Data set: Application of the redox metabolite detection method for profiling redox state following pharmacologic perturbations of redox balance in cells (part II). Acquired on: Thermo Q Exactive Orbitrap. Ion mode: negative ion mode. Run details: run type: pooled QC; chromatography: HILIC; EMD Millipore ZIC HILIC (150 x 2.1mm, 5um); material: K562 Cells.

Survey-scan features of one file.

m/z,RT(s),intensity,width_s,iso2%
229.977,476,4.9e4,6,-
220.008,476,4.5e4,11,-
142.984,476,4.5e4,17,-
212.003,476,4.5e4,24,-
99.045,476,4.0e4,39,-
277.033,476,4.0e4,14,-
117.056,476,3.9e4,31,-
290.088,477,1.8e5,13,-
111.020,478,3.1e5,15,-
164.039,478,1.8e5,13,-
102.056,478,1.5e5,31,-
135.035,478,6.0e4,11,-
139.001,478,5.4e4,24,-
243.062,478,5.4e4,11,-
149.097,478,5.0e4,120,-
349.014,478,3.8e4,15,-
207.139,478,3.7e4,17,-
365.993,480,2.4e5,22,1
374.013,480,7.2e4,37,-
173.082,480,6.5e4,26,-
133.014,480,6.5e4,28,-
73.030,482,4.1e5,103,-
90.971,482,1.9e5,52,-
343.089,482,1.2e5,11,-
261.150,482,8.3e4,136,-
75.045,482,6.6e4,131,-
245.114,482,6.2e4,11,-
201.052,482,4.7e4,13,-
341.038,482,4.4e4,8,-
168.018,482,4.4e4,11,-
195.051,482,3.4e4,11,-
335.050,483,2.7e5,9,-
351.075,484,7.4e4,14,-
156.943,484,6.6e4,17,-
359.024,484,6.1e4,11,-
357.033,484,5.0e4,11,-
325.041,484,4.2e4,12,-
277.145,484,4.2e4,5,-
303.034,484,3.9e4,9,-
353.036,485,1.0e5,11,-
349.039,486,4.1e5,8,-
211.002,486,2.0e5,9,-
373.063,486,1.6e5,12,-
337.042,486,1.1e5,11,-
315.034,486,8.8e4,9,-
185.007,486,8.4e4,11,-
458.903,486,7.6e4,7,-
352.053,486,4.3e4,13,-
114.020,486,3.9e4,120,-
257.028,486,3.4e4,16,-
141.017,486,3.3e4,11,-
303.059,488,9.4e4,9,-
377.035,488,6.3e4,10,-
321.044,489,2.6e5,8,-
359.049,489,1.3e5,14,-
96.978,489,7.9e4,137,-
357.068,489,5.3e4,8,-
331.029,489,5.0e4,8,-
92.022,489,4.5e4,129,-
339.057,489,4.5e4,13,-
113.061,489,4.3e4,55,-
221.118,489,4.2e4,10,-
585.024,489,4.0e4,4,-
351.055,489,3.6e4,8,-
199.098,489,3.5e4,41,-
297.244,489,3.4e4,7,-
179.989,489,3.3e4,11,-
75.009,491,2.7e5,44,-
307.048,491,2.5e5,10,58
293.049,491,1.8e5,7,-
328.061,491,1.6e5,11,-
503.006,491,1.6e5,9,11
157.012,491,1.4e5,11,-
524.987,491,1.1e5,8,-
74.007,491,1.0e5,7,-
496.993,491,1.0e5,9,-
481.024,491,8.4e4,10,-
475.011,491,7.9e4,10,-
444.937,491,6.3e4,9,-
309.064,491,5.7e4,10,-
401.058,491,5.0e4,77,-
550.966,491,4.4e4,13,-
534.972,491,4.4e4,9,-
243.046,491,4.2e4,7,-
122.025,491,4.1e4,11,-
239.004,491,4.0e4,10,-
518.972,491,3.9e4,7,-
287.039,491,3.8e4,11,-
237.029,491,3.7e4,6,-
375.018,491,3.7e4,12,-
221.052,491,3.7e4,9,-
374.067,491,3.5e4,7,-
333.019,491,3.5e4,11,-
346.118,491,3.4e4,7,-
278.057,493,2.2e5,9,36
203.054,493,2.1e5,11,-
378.966,493,1.8e5,9,-
197.977,493,1.5e5,9,-
135.025,493,1.3e5,11,-
313.024,493,1.2e5,8,-
